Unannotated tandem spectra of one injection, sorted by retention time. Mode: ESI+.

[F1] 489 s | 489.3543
113.063 ... 398 | 149.094 ... 428 | 199.134 ... 428 | 233.116 ... 6000 | 234.115 ... 914 | 269.162 ... 324
305.281 ... 324 | 306.078 ... 369 | 315.228 ... 339 | 337.312 ... 826 | 411.360 ... 384 | 431.365 ... 354
469.273 ... 619 | 484.321 ... 324 | 487.212 ... 398 | 487.348 ... 767 | 487.374 ... 1106 | 489.353 ... 9999

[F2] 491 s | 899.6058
87.043 ... 352 | 184.075 ... 509 | 215.124 ... 811 | 307.263 ... 384 | 311.294 ... 1754 | 337.243 ... 314
347.205 ... 333 | 463.357 ... 390 | 895.574 ... 1031 | 895.615 ... 792 | 896.063 ... 629 | 896.574 ... 1836
896.668 ... 516 | 897.058 ... 641 | 897.570 ... 1088 | 897.616 ... 893 | 898.065 ... 987 | 899.607 ... 9999

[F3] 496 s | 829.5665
133.096 ... 216 | 135.115 ... 169 | 199.133 ... 247 | 215.132 ... 186 | 277.186 ... 182 | 283.266 ... 177
309.275 ... 722 | 311.296 ... 446 | 429.374 ... 260 | 821.811 ... 195 | 825.538 ... 614 | 826.038 ... 337
826.515 ... 1743 | 827.013 ... 1258 | 827.528 ... 921 | 827.624 ... 355 | 828.029 ... 623 | 829.565 ... 9999

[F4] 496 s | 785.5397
133.087 ... 206 | 171.137 ... 124 | 184.068 ... 165 | 199.134 ... 156 | 291.193 ... 127 | 307.262 ... 150
309.280 ... 547 | 311.288 ... 321 | 606.544 ... 129 | 781.497 ... 450 | 781.549 ... 447 | 781.992 ... 571
782.511 ... 424 | 783.000 ... 427 | 783.516 ... 898 | 783.857 ... 138 | 783.996 ... 174 | 785.539 ... 9999

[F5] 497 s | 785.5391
189.161 ... 151 | 199.128 ... 172 | 215.127 ... 240 | 262.265 ... 207 | 309.283 ... 326 | 310.286 ... 237
311.298 ... 281 | 704.436 ... 189 | 775.548 ... 160 | 781.493 ... 589 | 781.579 ... 409 | 781.990 ... 645
782.492 ... 1329 | 782.594 ... 186 | 782.983 ... 459 | 783.508 ... 936 | 784.004 ... 320 | 785.538 ... 9999

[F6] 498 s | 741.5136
141.087 ... 168 | 178.103 ... 164 | 199.132 ... 171 | 283.263 ... 329 | 309.276 ... 439 | 311.293 ... 550
315.719 ... 171 | 323.267 ... 175 | 336.231 ... 154 | 483.378 ... 218 | 553.411 ... 186 | 721.535 ... 171
737.488 ... 250 | 738.457 ... 622 | 738.969 ... 439 | 739.488 ... 1104 | 739.974 ... 336 | 741.515 ... 9999

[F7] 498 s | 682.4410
87.046 ... 710 | 137.094 ... 662 | 154.064 ... 694 | 171.139 ... 1262 | 213.111 ... 836 | 215.132 ... 694
283.264 ... 773 | 383.205 ... 836 | 423.254 ... 678 | 567.378 ... 820 | 660.437 ... 694 | 661.455 ... 742
679.468 ... 8739 | 679.782 ... 694 | 679.947 ... 820 | 680.477 ... 3359 | 680.940 ... 1199 | 682.436 ... 9999

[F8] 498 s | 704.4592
95.084 ... 1114 | 199.134 ... 1880 | 215.133 ... 1067 | 270.170 ... 882 | 303.138 ... 859 | 309.283 ... 2367
310.287 ... 1230 | 339.327 ... 1345 | 365.139 ... 882 | 678.976 ... 882 | 686.918 ... 928 | 700.462 ... 2320
700.963 ... 1857 | 701.462 ... 9999 | 701.959 ... 3132 | 702.460 ... 3945 | 702.649 ... 859 | 702.937 ... 1531

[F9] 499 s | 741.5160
88.074 ... 263 | 89.056 ... 447 | 147.102 ... 243 | 167.096 ... 256 | 215.121 ... 375 | 309.278 ... 881
316.185 ... 250 | 324.254 ... 250 | 737.526 ... 289 | 737.984 ... 526 | 738.460 ... 730 | 738.545 ... 486
738.923 ... 309 | 738.974 ... 1072 | 739.497 ... 1249 | 739.572 ... 348 | 739.981 ... 881 | 741.512 ... 9999

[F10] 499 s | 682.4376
171.139 ... 1438 | 184.073 ... 1010 | 223.146 ... 531 | 286.291 ... 583 | 299.320 ... 557 | 309.278 ... 2527
310.282 ... 738 | 325.205 ... 557 | 383.231 ... 492 | 449.230 ... 648 | 568.381 ... 674 | 664.493 ... 479
678.517 ... 557 | 678.950 ... 893 | 679.467 ... 5751 | 679.923 ... 984 | 680.468 ... 2539 | 682.440 ... 9999

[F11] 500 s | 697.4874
199.133 ... 292 | 239.165 ... 206 | 273.179 ... 226 | 309.275 ... 453 | 311.300 ... 272 | 323.262 ... 206
421.234 ... 226 | 508.405 ... 221 | 677.515 ... 241 | 693.488 ... 221 | 694.433 ... 588 | 694.485 ... 246
694.555 ... 272 | 694.937 ... 342 | 695.310 ... 292 | 695.455 ... 659 | 695.502 ... 619 | 697.488 ... 9999

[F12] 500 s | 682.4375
171.140 ... 911 | 227.126 ... 1211 | 309.282 ... 1601 | 310.281 ... 898 | 311.295 ... 625 | 339.325 ... 586
455.374 ... 599 | 533.383 ... 612 | 567.379 ... 859 | 663.493 ... 638 | 678.494 ... 911 | 678.947 ... 964
679.473 ... 9999 | 679.945 ... 2512 | 680.432 ... 1250 | 680.478 ... 5405 | 680.927 ... 1055 | 682.435 ... 5156

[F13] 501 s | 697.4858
89.058 ... 717 | 183.105 ... 464 | 199.134 ... 580 | 270.216 ... 506 | 309.284 ... 781 | 415.220 ... 548
417.230 ... 643 | 423.363 ... 475 | 691.927 ... 591 | 693.531 ... 506 | 693.936 ... 654 | 694.443 ... 1023
694.951 ... 854 | 695.454 ... 1804 | 695.499 ... 1424 | 695.546 ... 1097 | 695.957 ... 1086 | 697.486 ... 9999

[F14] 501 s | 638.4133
111.039 ... 622 | 111.084 ... 622 | 121.098 ... 696 | 133.080 ... 659 | 151.115 ... 732 | 184.062 ... 751
211.108 ... 677 | 285.756 ... 934 | 309.275 ... 2051 | 310.283 ... 989 | 312.297 ... 842 | 339.321 ... 751
627.420 ... 842 | 635.003 ... 659 | 635.452 ... 4504 | 635.941 ... 787 | 636.445 ... 3571 | 638.411 ... 9999

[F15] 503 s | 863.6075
121.050 ... 305 | 147.120 ... 291 | 215.126 ... 298 | 227.117 ... 332 | 283.266 ... 291 | 309.281 ... 731
429.372 ... 345 | 445.267 ... 481 | 551.310 ... 406 | 833.534 ... 366 | 859.563 ... 616 | 859.616 ... 711
860.034 ... 535 | 860.574 ... 1056 | 861.042 ... 751 | 861.556 ... 1930 | 862.062 ... 1300 | 863.604 ... 9999

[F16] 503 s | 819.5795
107.085 ... 201 | 207.139 ... 209 | 227.123 ... 297 | 309.283 ... 225 | 311.295 ... 277 | 339.326 ... 357
341.337 ... 325 | 815.533 ... 521 | 815.566 ... 614 | 816.036 ... 457 | 816.055 ... 521 | 816.531 ... 746
816.838 ... 253 | 817.030 ... 357 | 817.555 ... 1071 | 817.649 ... 257 | 818.019 ... 369 | 819.582 ... 9999

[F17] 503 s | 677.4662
145.101 ... 3599 | 167.107 ... 2513 | 227.122 ... 2741 | 243.123 ... 2399 | 291.207 ... 3313 | 309.287 ... 2627
393.350 ... 2284 | 451.357 ... 2284 | 483.363 ... 2399 | 489.352 ... 2284 | 663.485 ... 2341 | 673.449 ... 3313
674.141 ... 2570 | 674.460 ... 9999 | 674.555 ... 2971 | 674.952 ... 3370 | 675.480 ... 7024 | 675.541 ... 3256

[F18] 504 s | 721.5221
117.072 ... 362 | 133.087 ... 426 | 232.087 ... 298 | 271.148 ... 284 | 283.264 ... 511 | 287.141 ... 277
293.213 ... 369 | 309.277 ... 895 | 349.200 ... 291 | 478.859 ... 284 | 717.540 ... 355 | 717.950 ... 454
718.485 ... 909 | 718.976 ... 689 | 719.491 ... 1620 | 719.950 ... 305 | 719.989 ... 419 | 721.522 ... 9999

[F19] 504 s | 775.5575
115.076 ... 216 | 186.122 ... 177 | 283.272 ... 238 | 302.209 ... 161 | 309.279 ... 348 | 311.296 ... 225
517.281 ... 209 | 612.518 ... 248 | 771.519 ... 654 | 772.021 ... 850 | 772.118 ... 171 | 772.464 ... 219
772.516 ... 788 | 772.999 ... 544 | 773.503 ... 1465 | 773.737 ... 171 | 773.984 ... 373 | 775.553 ... 9999

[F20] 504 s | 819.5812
283.260 ... 555 | 293.207 ... 370 | 309.289 ... 555 | 311.296 ... 528 | 339.326 ... 309 | 474.308 ... 309
761.977 ... 322 | 815.515 ... 1042 | 815.552 ... 1715 | 816.051 ... 823 | 816.534 ... 1159 | 816.587 ... 1235
817.007 ... 706 | 817.076 ... 370 | 817.518 ... 1262 | 817.578 ... 1653 | 818.034 ... 562 | 819.579 ... 9999

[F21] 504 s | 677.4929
127.038 ... 290 | 165.090 ... 334 | 178.005 ... 385 | 199.094 ... 595 | 211.091 ... 530 | 221.135 ... 305
309.284 ... 421 | 311.183 ... 283 | 311.296 ... 646 | 339.324 ... 341 | 673.469 ... 298 | 673.919 ... 436
674.477 ... 1263 | 674.935 ... 283 | 675.419 ... 944 | 675.490 ... 1576 | 675.946 ... 457 | 677.496 ... 9999

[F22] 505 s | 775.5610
117.088 ... 196 | 177.110 ... 123 | 247.831 ... 139 | 255.166 ... 139 | 309.280 ... 395 | 311.297 ... 188
323.258 ... 309 | 325.265 ... 162 | 339.327 ... 236 | 771.521 ... 513 | 771.590 ... 168 | 772.011 ... 456
772.508 ... 727 | 772.979 ... 353 | 773.517 ... 1315 | 773.973 ... 236 | 774.043 ... 134 | 775.555 ... 9999

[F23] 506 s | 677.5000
117.093 ... 201 | 155.065 ... 201 | 170.126 ... 246 | 189.127 ... 226 | 246.232 ... 191 | 309.277 ... 558
311.295 ... 286 | 321.243 ... 256 | 425.352 ... 286 | 577.371 ... 206 | 591.383 ... 191 | 673.483 ... 206
673.522 ... 291 | 674.395 ... 296 | 674.467 ... 1030 | 674.919 ... 236 | 675.475 ... 1140 | 677.497 ... 9999

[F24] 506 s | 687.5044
149.094 ... 206 | 223.065 ... 345 | 267.000 ... 194 | 297.073 ... 210 | 297.245 ... 222 | 355.068 ... 420
356.066 ... 174 | 359.030 ... 210 | 371.098 ... 210 | 375.201 ... 321 | 684.417 ... 431 | 684.473 ... 463
684.514 ... 447 | 684.921 ... 329 | 685.083 ... 202 | 685.489 ... 1793 | 685.607 ... 198 | 687.503 ... 9999

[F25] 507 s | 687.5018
165.096 ... 109 | 184.075 ... 125 | 223.058 ... 115 | 279.230 ... 123 | 309.282 ... 219 | 340.322 ... 123
345.227 ... 109 | 372.092 ... 115 | 375.201 ... 131 | 376.208 ... 123 | 623.622 ... 112 | 650.473 ... 117
683.503 ... 109 | 684.476 ... 350 | 684.524 ... 198 | 685.383 ... 115 | 685.492 ... 1124 | 687.501 ... 9999

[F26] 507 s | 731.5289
109.096 ... 245 | 149.139 ... 189 | 171.094 ... 215 | 283.264 ... 283 | 307.252 ... 180 | 309.282 ... 258
312.297 ... 159 | 419.237 ... 356 | 437.347 ... 172 | 477.282 ... 193 | 727.509 ... 236 | 727.557 ... 202
727.976 ... 326 | 728.412 ... 210 | 728.490 ... 515 | 729.522 ... 1000 | 729.959 ... 300 | 731.527 ... 9999

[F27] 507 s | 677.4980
127.038 ... 192 | 171.063 ... 229 | 179.139 ... 238 | 197.109 ... 215 | 199.089 ... 491 | 309.282 ... 341
311.301 ... 252 | 323.255 ... 252 | 339.331 ... 467 | 407.381 ... 229 | 673.526 ... 201 | 673.942 ... 458
674.469 ... 612 | 674.916 ... 238 | 675.405 ... 192 | 675.480 ... 1061 | 675.634 ... 220 | 677.495 ... 9999

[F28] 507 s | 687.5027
147.076 ... 62 | 188.101 ... 66 | 229.145 ... 114 | 283.269 ... 218 | 371.103 ... 64 | 404.240 ... 86
457.941 ... 62 | 489.352 ... 88 | 579.327 ... 64 | 684.089 ... 79 | 684.414 ... 71 | 684.466 ... 275
684.532 ... 128 | 684.964 ... 128 | 685.490 ... 799 | 685.902 ... 62 | 685.973 ... 147 | 687.501 ... 9999

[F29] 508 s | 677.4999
171.067 ... 314 | 188.065 ... 282 | 191.000 ... 263 | 199.093 ... 288 | 255.093 ... 243 | 287.157 ... 391
309.269 ... 314 | 339.325 ... 654 | 399.244 ... 275 | 662.540 ... 256 | 664.781 ... 256 | 665.523 ... 250
673.506 ... 320 | 674.400 ... 295 | 674.456 ... 832 | 674.504 ... 500 | 675.465 ... 1499 | 677.497 ... 9999

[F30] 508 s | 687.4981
143.112 ... 145 | 179.194 ... 152 | 233.175 ... 128 | 295.155 ... 148 | 309.278 ... 344 | 311.285 ... 128
335.214 ... 131 | 340.324 ... 266 | 429.253 ... 142 | 615.466 ... 135 | 684.470 ... 351 | 684.916 ... 168
684.981 ... 142 | 685.463 ... 886 | 685.501 ... 826 | 685.770 ... 145 | 685.894 ... 185 | 687.500 ... 9999

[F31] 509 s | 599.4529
113.082 ... 131 | 123.038 ... 142 | 189.168 ... 135 | 197.028 ... 174 | 199.092 ... 124 | 287.139 ... 167
311.227 ... 149 | 345.213 ... 146 | 346.211 ... 185 | 371.244 ... 153 | 474.336 ... 174 | 558.018 ... 156
596.403 ... 142 | 597.281 ... 217 | 597.403 ... 266 | 597.437 ... 287 | 597.483 ... 202 | 599.448 ... 9999

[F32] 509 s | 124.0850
83.060 ... 221 | 84.056 ... 202 | 99.947 ... 231 | 124.086 ... 9999

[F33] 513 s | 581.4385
184.124 ... 312 | 250.255 ... 331 | 262.126 ... 312 | 264.270 ... 351 | 339.341 ... 399 | 389.229 ... 360
392.170 ... 331 | 407.375 ... 467 | 411.358 ... 331 | 441.323 ... 341 | 453.299 ... 341 | 564.541 ... 351
578.412 ... 613 | 578.454 ... 389 | 578.665 ... 808 | 579.370 ... 389 | 579.422 ... 1081 | 581.439 ... 9999

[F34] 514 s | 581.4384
99.075 ... 486 | 121.097 ... 1155 | 151.075 ... 486 | 153.085 ... 517 | 157.108 ... 532 | 289.247 ... 441
301.276 ... 501 | 311.206 ... 486 | 488.309 ... 486 | 558.021 ... 760 | 560.507 ... 456 | 578.420 ... 456
578.671 ... 1261 | 579.385 ... 881 | 579.434 ... 835 | 579.655 ... 532 | 579.875 ... 547 | 581.439 ... 9999

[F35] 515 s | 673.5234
133.094 ... 210 | 159.148 ... 200 | 309.279 ... 230 | 311.300 ... 245 | 411.360 ... 205 | 417.237 ... 265
423.364 ... 210 | 525.821 ... 200 | 653.498 ... 220 | 669.941 ... 205 | 670.448 ... 1300 | 670.502 ... 770
670.949 ... 400 | 671.441 ... 1100 | 671.506 ... 1821 | 671.932 ... 215 | 671.964 ... 270 | 673.523 ... 9999

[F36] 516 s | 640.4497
101.066 ... 681 | 179.967 ... 584 | 205.143 ... 622 | 227.231 ... 681 | 233.181 ... 701 | 238.144 ... 739
277.168 ... 603 | 305.157 ... 681 | 311.301 ... 1089 | 411.365 ... 1712 | 412.371 ... 1167 | 628.935 ... 681
637.450 ... 2646 | 637.515 ... 1595 | 637.923 ... 701 | 638.444 ... 2081 | 638.526 ... 1654 | 640.449 ... 9999

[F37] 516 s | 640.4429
183.104 ... 649 | 199.146 ... 502 | 309.278 ... 478 | 311.251 ... 576 | 339.326 ... 576 | 411.360 ... 1262
598.381 ... 490 | 624.541 ... 711 | 637.396 ... 1459 | 637.446 ... 1520 | 637.512 ... 527 | 637.927 ... 686
638.375 ... 895 | 638.422 ... 1139 | 638.471 ... 2009 | 638.717 ... 515 | 638.921 ... 478 | 640.447 ... 9999

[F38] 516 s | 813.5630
217.120 ... 471 | 267.158 ... 438 | 309.280 ... 1021 | 310.280 ... 696 | 311.294 ... 629 | 647.473 ... 415
788.824 ... 415 | 788.937 ... 449 | 809.523 ... 999 | 809.570 ... 763 | 810.052 ... 1964 | 810.503 ... 1290
810.827 ... 595 | 811.027 ... 1526 | 811.553 ... 2851 | 811.627 ... 595 | 812.029 ... 2132 | 813.572 ... 9999

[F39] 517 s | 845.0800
123.081 ... 949 | 150.137 ... 907 | 175.132 ... 1055 | 309.275 ... 1013 | 335.250 ... 1034 | 340.252 ... 929
758.528 ... 971 | 759.494 ... 1034 | 840.621 ... 1055 | 841.521 ... 2152 | 841.592 ... 4010 | 842.043 ... 1414
842.100 ... 1604 | 842.563 ... 3545 | 843.084 ... 1456 | 843.431 ... 1097 | 843.573 ... 4495 | 845.078 ... 9999

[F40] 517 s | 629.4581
115.112 ... 7376 | 141.122 ... 2249 | 147.115 ... 2312 | 173.151 ... 2562 | 185.136 ... 7188 | 211.098 ... 2437
231.193 ... 3187 | 243.176 ... 5313 | 375.211 ... 2625 | 626.335 ... 3688 | 626.414 ... 6875 | 626.562 ... 2813
626.907 ... 2688 | 627.337 ... 3500 | 627.402 ... 5062 | 627.448 ... 8378 | 627.481 ... 9999 | 627.927 ... 3001

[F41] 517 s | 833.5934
89.058 ... 1920 | 117.089 ... 1953 | 175.132 ... 3742 | 186.123 ... 2218 | 215.146 ... 3012 | 244.169 ... 3244
302.204 ... 1854 | 505.317 ... 2119 | 746.495 ... 2252 | 829.572 ... 5991 | 829.639 ... 2417 | 830.052 ... 4934
830.474 ... 2086 | 830.555 ... 6127 | 830.611 ... 2846 | 831.029 ... 2683 | 831.548 ... 9999 | 832.032 ... 6127

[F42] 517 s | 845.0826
175.128 ... 807 | 305.260 ... 1088 | 307.259 ... 863 | 309.277 ... 1388 | 323.251 ... 844 | 367.348 ... 788
554.360 ... 769 | 661.451 ... 1425 | 829.610 ... 807 | 841.043 ... 788 | 841.537 ... 3883 | 841.585 ... 3227
841.647 ... 1238 | 842.539 ... 2177 | 842.624 ... 1632 | 843.059 ... 882 | 843.532 ... 2119 | 845.083 ... 9999

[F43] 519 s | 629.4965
81.033 ... 465 | 115.108 ... 424 | 173.158 ... 540 | 185.136 ... 540 | 214.151 ... 324 | 309.276 ... 415
407.365 ... 307 | 417.307 ... 282 | 421.360 ... 282 | 515.338 ... 316 | 551.478 ... 282 | 626.032 ... 299
626.433 ... 1038 | 626.920 ... 324 | 627.348 ... 399 | 627.398 ... 498 | 627.472 ... 2351 | 629.497 ... 9999

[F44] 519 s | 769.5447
133.085 ... 992 | 183.221 ... 967 | 199.130 ... 1832 | 283.261 ... 1171 | 285.133 ... 992 | 309.283 ... 1171
323.251 ... 1119 | 585.449 ... 992 | 621.442 ... 1297 | 765.991 ... 1730 | 766.502 ... 5292 | 766.568 ... 1527
767.002 ... 3130 | 767.501 ... 8319 | 767.559 ... 2341 | 767.827 ... 1247 | 768.005 ... 5268 | 769.543 ... 9999

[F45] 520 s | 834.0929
117.090 ... 4485 | 167.105 ... 2548 | 175.130 ... 4260 | 186.123 ... 2167 | 215.141 ... 3650 | 244.165 ... 3080
273.187 ... 4678 | 302.202 ... 2966 | 447.290 ... 2509 | 505.337 ... 2700 | 795.556 ... 2167 | 830.055 ... 2586
830.540 ... 3345 | 830.572 ... 4524 | 831.045 ... 3307 | 831.560 ... 9735 | 832.037 ... 5321 | 832.548 ... 9999

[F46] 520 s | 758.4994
239.165 ... 1368 | 273.190 ... 1085 | 279.233 ... 1085 | 283.172 ... 1203 | 283.261 ... 1368 | 307.263 ... 1155
309.272 ... 1344 | 409.338 ... 1061 | 501.279 ... 1485 | 738.984 ... 1155 | 754.490 ... 1604 | 754.538 ... 1675
755.499 ... 2099 | 755.537 ... 2546 | 755.970 ... 1910 | 756.485 ... 3278 | 756.546 ... 1273 | 758.502 ... 9999

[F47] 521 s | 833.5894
117.090 ... 3315 | 159.135 ... 2690 | 199.134 ... 1854 | 233.176 ... 2324 | 273.186 ... 2976 | 309.279 ... 3315
505.347 ... 1854 | 652.592 ... 1723 | 653.589 ... 1775 | 829.563 ... 7465 | 829.995 ... 2793 | 830.046 ... 4516
830.535 ... 9423 | 830.634 ... 3291 | 831.042 ... 3237 | 831.557 ... 9999 | 832.038 ... 3969 | 833.590 ... 6816

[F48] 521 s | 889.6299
123.119 ... 642 | 283.266 ... 655 | 309.281 ... 1402 | 475.243 ... 564 | 476.255 ... 564 | 802.499 ... 616
885.582 ... 1363 | 885.627 ... 1127 | 885.672 ... 786 | 886.084 ... 1127 | 886.563 ... 1284 | 886.632 ... 983
886.674 ... 931 | 887.075 ... 957 | 887.581 ... 1665 | 887.627 ... 2110 | 888.083 ... 682 | 889.624 ... 9999

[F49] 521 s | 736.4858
155.102 ... 1434 | 254.140 ... 1391 | 281.061 ... 1478 | 309.275 ... 3650 | 311.296 ... 2434 | 329.327 ... 1391
483.464 ... 1521 | 537.312 ... 1434 | 608.393 ... 1521 | 725.982 ... 1652 | 732.541 ... 2173 | 732.572 ... 1955
733.488 ... 9999 | 733.555 ... 4564 | 733.990 ... 2564 | 734.517 ... 5999 | 734.780 ... 1695 | 734.975 ... 1478

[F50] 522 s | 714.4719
118.096 ... 1487 | 283.276 ... 2297 | 309.275 ... 2668 | 309.303 ... 1418 | 311.300 ... 1418 | 408.373 ... 1892
655.496 ... 1452 | 676.473 ... 1588 | 680.980 ... 1317 | 695.495 ... 1284 | 711.001 ... 1554 | 711.464 ... 3986
711.535 ... 2433 | 711.961 ... 2805 | 712.445 ... 2602 | 712.501 ... 2466 | 712.962 ... 2534 | 714.471 ... 9999

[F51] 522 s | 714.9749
87.050 ... 1757 | 173.113 ... 1854 | 195.147 ... 2977 | 213.112 ... 2342 | 305.253 ... 1854 | 323.257 ... 1952
401.215 ... 1854 | 411.360 ... 1854 | 711.466 ... 7613 | 711.539 ... 4245 | 711.791 ... 2292 | 711.955 ... 4050
712.470 ... 9999 | 712.654 ... 2292 | 712.961 ... 3026 | 713.345 ... 2050 | 713.460 ... 8344 | 714.968 ... 8100

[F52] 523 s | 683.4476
175.134 ... 776 | 187.081 ... 859 | 250.059 ... 944 | 309.289 ... 755 | 311.292 ... 1321 | 369.227 ... 776
399.264 ... 755 | 400.217 ... 734 | 609.679 ... 755 | 679.951 ... 2619 | 680.438 ... 2558 | 680.473 ... 1510
680.967 ... 2663 | 681.080 ... 818 | 681.348 ... 1362 | 681.490 ... 9999 | 681.590 ... 944 | 683.443 ... 4528

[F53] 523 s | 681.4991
147.117 ... 1915 | 156.145 ... 1869 | 184.073 ... 1821 | 217.103 ... 2804 | 277.165 ... 1635 | 291.189 ... 1963
325.273 ... 1821 | 507.420 ... 1963 | 547.311 ... 1821 | 672.977 ... 1869 | 677.760 ... 2196 | 677.929 ... 1728
678.406 ... 2102 | 678.463 ... 2009 | 678.499 ... 2148 | 679.454 ... 9999 | 679.503 ... 5091 | 679.948 ... 8593

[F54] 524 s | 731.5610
166.130 ... 743 | 228.818 ... 829 | 233.174 ... 604 | 243.226 ... 622 | 261.167 ... 725 | 309.270 ... 743
351.220 ... 604 | 375.269 ... 812 | 395.358 ... 622 | 427.267 ... 622 | 539.434 ... 656 | 583.380 ... 622
728.467 ... 2107 | 728.507 ... 1727 | 728.979 ... 1312 | 729.460 ... 1848 | 729.527 ... 4179 | 731.563 ... 9999

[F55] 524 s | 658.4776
81.031 ... 2879 | 107.085 ... 3472 | 173.155 ... 5675 | 175.136 ... 4657 | 176.112 ... 3050 | 185.127 ... 3050
214.151 ... 3897 | 229.159 ... 3050 | 307.255 ... 3472 | 369.161 ... 2965 | 387.258 ... 2965 | 399.207 ... 4744
411.355 ... 8045 | 424.313 ... 3050 | 655.426 ... 7031 | 655.459 ... 9999 | 656.070 ... 2965 | 656.445 ... 9574

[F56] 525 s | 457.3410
120.962 ... 1888 | 123.119 ... 898 | 191.138 ... 743 | 199.173 ... 836 | 204.167 ... 805 | 212.112 ... 929
213.195 ... 650 | 215.076 ... 867 | 235.056 ... 929 | 271.128 ... 681 | 319.024 ... 774 | 325.295 ... 681
345.219 ... 2600 | 397.214 ... 743 | 445.161 ... 1083 | 455.197 ... 1146 | 455.326 ... 867 | 457.338 ... 9999

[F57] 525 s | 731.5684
87.043 ... 363 | 157.085 ... 312 | 215.162 ... 320 | 247.828 ... 320 | 271.126 ... 438 | 309.269 ... 354
311.290 ... 312 | 374.186 ... 371 | 441.370 ... 303 | 447.284 ... 312 | 473.284 ... 506 | 711.492 ... 354
727.540 ... 379 | 728.531 ... 970 | 728.993 ... 683 | 729.473 ... 1400 | 729.545 ... 2849 | 731.562 ... 9999

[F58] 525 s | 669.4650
95.084 ... 1086 | 102.067 ... 1086 | 154.082 ... 1086 | 167.146 ... 1217 | 173.154 ... 1250 | 184.071 ... 1151
199.103 ... 1250 | 218.097 ... 1086 | 283.264 ... 1250 | 389.280 ... 1349 | 415.211 ... 1448 | 666.460 ... 2236
666.984 ... 1644 | 667.444 ... 4506 | 667.491 ... 6811 | 667.759 ... 1448 | 667.932 ... 2763 | 669.467 ... 9999

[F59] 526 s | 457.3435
120.966 ... 2025 | 121.065 ... 997 | 137.050 ... 868 | 171.112 ... 740 | 205.107 ... 900 | 213.160 ... 804
235.049 ... 771 | 245.115 ... 868 | 311.289 ... 836 | 311.317 ... 740 | 328.202 ... 933 | 345.216 ... 4502
388.170 ... 771 | 394.365 ... 900 | 418.231 ... 771 | 455.182 ... 804 | 455.335 ... 1383 | 457.347 ... 9999

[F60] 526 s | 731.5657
83.046 ... 347 | 137.130 ... 335 | 145.089 ... 253 | 273.194 ... 271 | 309.285 ... 536 | 311.294 ... 247
381.275 ... 212 | 397.229 ... 241 | 717.511 ... 200 | 727.492 ... 412 | 727.536 ... 294 | 728.464 ... 524
728.521 ... 1006 | 728.991 ... 288 | 729.427 ... 318 | 729.534 ... 1771 | 729.956 ... 365 | 731.567 ... 9999

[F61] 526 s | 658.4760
81.031 ... 2397 | 95.092 ... 1164 | 115.108 ... 1301 | 117.092 ... 2261 | 185.134 ... 3733 | 207.137 ... 1164
214.156 ... 2910 | 221.164 ... 1301 | 233.177 ... 1164 | 243.170 ... 1164 | 309.279 ... 1199 | 411.364 ... 9999
412.360 ... 4074 | 655.459 ... 3493 | 656.427 ... 4348 | 656.489 ... 1644 | 656.609 ... 1164 | 656.962 ... 1438

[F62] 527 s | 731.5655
107.051 ... 305 | 117.089 ... 434 | 128.059 ... 297 | 227.201 ... 571 | 307.255 ... 312 | 309.276 ... 312
321.237 ... 305 | 363.218 ... 297 | 383.201 ... 358 | 403.246 ... 358 | 411.367 ... 274 | 673.467 ... 335
728.484 ... 533 | 728.544 ... 343 | 729.434 ... 335 | 729.546 ... 2885 | 729.809 ... 312 | 731.564 ... 9999

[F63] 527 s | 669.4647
85.102 ... 766 | 127.091 ... 787 | 165.124 ... 766 | 173.150 ... 870 | 184.071 ... 807 | 214.150 ... 952
311.295 ... 890 | 318.248 ... 745 | 385.221 ... 952 | 415.281 ... 973 | 648.419 ... 952 | 665.827 ... 828
666.453 ... 766 | 666.945 ... 1097 | 667.000 ... 828 | 667.433 ... 1636 | 667.940 ... 2340 | 669.466 ... 9999

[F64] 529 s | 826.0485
101.062 ... 655 | 117.078 ... 553 | 155.105 ... 597 | 307.264 ... 1528 | 309.282 ... 2619 | 310.289 ... 640
325.287 ... 626 | 569.410 ... 568 | 657.453 ... 582 | 807.552 ... 568 | 822.031 ... 801 | 822.532 ... 1354
822.598 ... 829 | 823.036 ... 786 | 823.541 ... 2373 | 823.578 ... 1673 | 824.065 ... 1339 | 826.046 ... 9999

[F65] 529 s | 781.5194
117.092 ... 603 | 253.176 ... 616 | 283.264 ... 1088 | 307.261 ... 1180 | 309.282 ... 799 | 743.519 ... 616
761.526 ... 668 | 777.498 ... 1376 | 777.546 ... 1009 | 777.578 ... 1075 | 778.006 ... 1350 | 778.469 ... 1022
778.518 ... 1533 | 778.562 ... 1599 | 779.501 ... 2595 | 779.556 ... 2477 | 779.998 ... 2910 | 781.518 ... 9999

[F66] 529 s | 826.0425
189.174 ... 918 | 199.135 ... 986 | 259.159 ... 1262 | 308.266 ... 986 | 309.281 ... 3534 | 311.290 ... 1790
344.221 ... 964 | 822.023 ... 2203 | 822.518 ... 3693 | 822.591 ... 2938 | 822.842 ... 1033 | 823.026 ... 1492
823.083 ... 1767 | 823.566 ... 4290 | 824.033 ... 2570 | 824.083 ... 1652 | 824.537 ... 4244 | 826.049 ... 9999

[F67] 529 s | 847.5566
95.084 ... 1417 | 133.084 ... 1417 | 199.132 ... 1288 | 309.279 ... 2086 | 431.213 ... 1468 | 587.360 ... 1314
759.993 ... 1391 | 769.006 ... 1546 | 825.951 ... 1571 | 843.543 ... 3865 | 843.603 ... 2602 | 844.025 ... 1649
844.539 ... 4198 | 844.592 ... 4380 | 845.103 ... 2396 | 845.580 ... 5898 | 846.028 ... 1571 | 847.559 ... 9999

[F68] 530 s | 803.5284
133.082 ... 638 | 243.111 ... 606 | 307.266 ... 1993 | 309.278 ... 2153 | 311.272 ... 638 | 311.291 ... 1053
523.421 ... 829 | 799.486 ... 1196 | 799.550 ... 1961 | 800.014 ... 1196 | 800.058 ... 702 | 800.543 ... 1562
801.002 ... 861 | 801.049 ... 1515 | 801.569 ... 3444 | 801.656 ... 1069 | 802.005 ... 1866 | 803.531 ... 9999

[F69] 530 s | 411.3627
109.112 ... 835 | 116.967 ... 674 | 117.071 ... 862 | 160.984 ... 862 | 161.102 ... 755 | 163.154 ... 997
171.055 ... 647 | 175.109 ... 701 | 237.181 ... 835 | 244.233 ... 809 | 253.197 ... 1024 | 283.166 ... 727
297.228 ... 593 | 335.259 ... 755 | 395.376 ... 620 | 409.212 ... 755 | 409.351 ... 889 | 411.366 ... 9999

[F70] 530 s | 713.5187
89.059 ... 389 | 175.147 ... 399 | 221.152 ... 507 | 283.267 ... 525 | 307.261 ... 453 | 309.275 ... 1059
391.260 ... 426 | 562.431 ... 371 | 603.623 ... 399 | 695.508 ... 362 | 709.973 ... 444 | 710.468 ... 534
710.552 ... 553 | 711.005 ... 444 | 711.421 ... 534 | 711.567 ... 607 | 711.951 ... 480 | 713.518 ... 9999

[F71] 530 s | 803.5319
212.087 ... 489 | 263.235 ... 489 | 307.268 ... 1316 | 308.273 ... 526 | 309.270 ... 1354 | 311.302 ... 564
329.286 ... 526 | 353.252 ... 514 | 427.314 ... 601 | 506.361 ... 501 | 799.525 ... 1528 | 799.585 ... 1290
800.019 ... 1178 | 800.527 ... 1165 | 800.586 ... 1153 | 801.565 ... 3784 | 802.022 ... 1804 | 803.531 ... 9999

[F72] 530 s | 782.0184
167.104 ... 1288 | 184.069 ... 652 | 215.152 ... 1087 | 261.129 ... 669 | 283.258 ... 669 | 309.280 ... 3946
311.303 ... 1472 | 316.206 ... 1138 | 525.288 ... 652 | 777.992 ... 702 | 778.489 ... 1405 | 778.593 ... 1606
779.055 ... 686 | 779.190 ... 753 | 779.500 ... 3262 | 780.012 ... 1840 | 780.510 ... 3697 | 782.021 ... 9999

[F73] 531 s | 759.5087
133.087 ... 691 | 177.111 ... 832 | 283.260 ... 883 | 307.264 ... 1857 | 309.282 ... 2190 | 310.274 ... 1024
459.239 ... 589 | 501.284 ... 1088 | 503.293 ... 615 | 601.446 ... 717 | 755.504 ... 896 | 755.574 ... 743
756.005 ... 883 | 756.504 ... 2176 | 756.987 ... 960 | 757.543 ... 3957 | 757.984 ... 2113 | 759.504 ... 9999

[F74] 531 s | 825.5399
101.058 ... 349 | 186.127 ... 340 | 307.268 ... 633 | 308.268 ... 441 | 309.275 ... 2929 | 310.280 ... 679
737.982 ... 404 | 782.529 ... 358 | 821.525 ... 1028 | 821.618 ... 496 | 822.030 ... 918 | 822.533 ... 1047
822.615 ... 1010 | 823.018 ... 670 | 823.063 ... 514 | 823.544 ... 1322 | 823.579 ... 1322 | 825.545 ... 9999
